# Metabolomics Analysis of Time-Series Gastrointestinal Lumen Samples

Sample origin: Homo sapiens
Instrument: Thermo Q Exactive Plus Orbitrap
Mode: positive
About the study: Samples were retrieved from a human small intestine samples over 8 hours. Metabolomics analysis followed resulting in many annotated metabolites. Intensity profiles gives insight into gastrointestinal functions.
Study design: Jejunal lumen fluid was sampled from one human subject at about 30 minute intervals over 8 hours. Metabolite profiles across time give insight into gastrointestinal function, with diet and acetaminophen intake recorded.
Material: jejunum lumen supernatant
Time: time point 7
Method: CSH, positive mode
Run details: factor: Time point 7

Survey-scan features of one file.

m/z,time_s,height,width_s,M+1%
399.3600,740,2.0e5,4,-
530.8628,740,1.9e5,3,-
241.1744,740,6.1e5,57,20
211.1944,740,5.9e5,36,-
259.1484,740,3.2e5,47,-
458.4221,740,1.9e5,14,-
398.3838,740,1.7e5,7,-
130.1318,740,1.2e5,10,-
240.2289,740,1.1e5,5,-
297.2631,740,2.7e5,46,-
291.2442,740,2.6e5,45,-
237.0767,740,1.9e5,24,-
214.0644,741,2.2e5,5,-
367.3373,741,2.1e5,3,-
257.1692,741,1.6e5,5,-
130.1537,741,1.3e5,2,-
284.9944,741,1.2e5,3,-
121.0289,741,1.7e5,5,-
402.8263,741,1.5e5,2,-
238.0685,741,1.2e5,9,-
468.8165,741,1.1e5,13,-
536.8042,742,1.6e5,4,-
359.3282,742,1.3e5,4,-
304.0603,742,1.3e5,12,-
225.1969,742,2.8e5,49,-
284.2786,742,1.6e5,2,-
506.4223,742,1.4e5,2,-
141.1392,742,1.3e5,11,-
132.1388,742,1.3e5,18,-
535.4574,743,1.7e5,3,-
1072.0217,743,2.4e5,2,-
214.0679,743,2.1e5,6,-
161.0074,743,1.4e5,3,-
1101.0730,744,3.6e5,2,68
170.1544,744,1.1e5,5,-
214.1129,744,1.9e5,9,-
130.1617,745,3.2e5,3,-
384.3682,745,2.2e5,11,-
158.0199,745,1.6e5,3,-
223.2175,745,1.6e5,4,-
304.1778,745,1.4e5,5,-
534.4539,745,3.5e5,28,-
241.2230,745,2.4e5,32,-
181.1705,745,2.1e5,30,-
196.1810,745,1.5e5,9,-
232.1149,745,1.3e5,19,-
315.2112,745,5.1e5,45,-
167.1549,745,3.0e5,20,-
391.3158,745,1.8e5,16,-
399.3596,745,1.6e5,4,-
252.2332,745,1.3e5,5,-
600.8475,745,1.1e5,10,-
385.3806,746,5.4e5,40,-
354.3129,746,1.2e5,5,-
359.3282,746,1.2e5,8,-
684.8055,746,1.1e5,16,-
214.1095,746,3.4e5,18,-
268.2281,746,1.5e5,6,-
195.1865,747,3.4e5,46,-
480.8424,747,1.8e5,13,-
372.0479,747,1.7e5,7,-
302.1990,747,1.3e5,2,-
379.9178,747,1.1e5,3,-
410.8575,747,2.8e5,47,-
546.8332,747,2.7e5,17,-
344.8672,747,1.6e5,2,-
310.2388,747,1.6e5,5,-
243.9426,747,1.3e5,3,-
356.3170,747,1.2e5,7,-
548.8302,748,1.5e5,2,-
230.1017,748,1.3e5,4,-
558.8595,748,1.3e5,6,-
400.8288,748,1.2e5,5,-
402.8259,748,1.1e5,5,-
227.2073,748,3.7e5,35,-
208.8920,748,1.3e5,7,-
177.0222,749,1.6e5,3,-
536.8044,749,1.3e5,2,-
159.0271,749,1.2e5,2,-
214.0646,749,2.1e5,7,-
437.8765,750,1.2e5,7,-
130.1868,750,1.2e5,11,-
130.1621,750,2.9e5,5,-
158.0353,750,1.8e5,30,-
196.1811,750,1.7e5,11,-
515.4264,750,1.4e5,3,-
215.1058,751,1.5e5,10,-
214.1203,751,1.4e5,5,-
422.3279,751,1.3e5,14,-
142.1596,751,1.4e5,5,-
802.8128,751,1.2e5,13,-
214.1129,752,2.2e5,6,-
215.0359,752,1.0e5,10,-
159.0271,752,1.8e5,5,-
258.1282,752,1.5e5,6,-
549.4729,752,1.3e5,4,-
666.8377,752,1.1e5,8,-
155.1548,753,1.9e5,10,-
301.1955,754,6.1e5,50,-
213.2285,754,2.6e5,10,-
214.9577,754,2.5e5,7,-
415.3910,754,2.0e5,7,-
412.8548,754,2.0e5,20,-
304.1776,754,1.4e5,4,-
278.2491,754,1.4e5,8,-
451.3627,754,1.3e5,7,-
462.8750,754,1.1e5,3,-
352.8989,754,6.0e5,48,-
598.8503,754,2.9e5,48,-
144.1752,755,3.9e5,50,-
530.8624,755,2.3e5,17,-
172.1338,755,1.6e5,12,-
614.8208,755,1.6e5,6,-
242.1771,755,1.3e5,4,-
352.2473,755,1.2e5,3,-
415.2739,755,2.4e5,14,-
285.2910,755,1.3e5,30,-
130.1866,755,1.2e5,8,-
237.0766,755,2.1e5,23,-
450.3428,755,1.6e5,3,-
398.3837,755,1.6e5,5,-
391.2561,755,1.5e5,6,-
750.7956,755,1.5e5,5,-
220.0518,755,1.5e5,15,-
199.1835,755,1.2e5,4,-
369.3515,756,3.1e5,3,-
478.8454,756,3.0e5,34,-
304.2621,756,1.7e5,5,-
209.0815,756,1.4e5,4,-
472.4377,756,1.3e5,5,-
535.4572,756,1.3e5,2,-
191.0712,756,1.3e5,3,-
616.8182,756,1.2e5,4,-
469.3305,756,1.2e5,8,-
201.0589,756,1.2e5,2,-
230.1022,756,1.1e5,5,-
400.3994,756,1.1e5,14,-
297.2913,756,3.4e5,51,15
209.2020,756,3.1e5,36,-
284.9113,756,2.0e5,30,-
210.0593,756,1.8e5,6,-
334.2364,756,1.6e5,3,-
292.2277,756,1.2e5,3,-
354.8958,757,2.1e5,16,-
490.8716,757,1.9e5,10,-
342.1930,757,1.6e5,9,-
198.1775,757,3.0e5,9,-
422.8835,757,3.0e5,10,-
140.1269,757,1.7e5,2,-
140.9980,757,1.5e5,19,-
159.0272,757,1.4e5,10,-
329.1058,758,1.4e5,5,-
425.4485,758,1.2e5,3,-
318.2417,758,2.6e5,10,-
215.1058,758,1.5e5,14,-
316.2149,758,1.1e5,2,-
130.1873,759,1.4e5,5,-
132.1663,759,1.1e5,5,-
488.8742,759,6.3e5,24,-
449.3390,759,4.1e5,18,-
229.1097,759,2.2e5,6,-
682.8087,759,1.7e5,10,-
447.9056,759,1.4e5,4,-
183.1946,760,1.2e5,4,-
556.8622,760,4.0e5,17,-
214.1196,760,1.5e5,5,-
694.8350,760,1.4e5,2,-
217.0987,760,1.2e5,10,-
240.2290,760,1.1e5,2,-
692.8375,760,3.5e5,9,-
760.8258,760,3.3e5,3,-
153.1392,761,5.3e5,51,-
624.8500,761,3.3e5,8,-
828.8134,761,2.5e5,4,-
896.8009,761,2.2e5,2,-
655.8728,761,1.7e5,2,-
854.8240,761,1.4e5,3,-
786.8357,761,1.4e5,3,-
1042.8058,761,6.4e5,1,-
178.1345,761,6.3e5,2,-
668.8726,761,6.3e5,1,-
217.1055,761,6.1e5,4,-
178.1234,761,3.0e5,2,-
757.8536,761,2.5e5,2,-
194.1294,761,2.3e5,2,-
731.8462,761,2.2e5,2,-
880.8292,761,2.1e5,3,-
765.8405,761,2.0e5,2,-
812.8407,761,1.9e5,2,-
948.8152,761,1.8e5,2,-
927.8232,761,1.8e5,2,-
697.8523,761,1.7e5,2,-
723.8600,761,1.7e5,2,-
689.8660,761,1.5e5,3,-
791.8482,761,1.4e5,2,-
629.8652,761,1.1e5,2,-
429.2417,762,6.1e5,3,21
218.1522,762,2.0e5,9,-
621.8787,762,1.6e5,2,-
242.9264,762,1.5e5,2,-
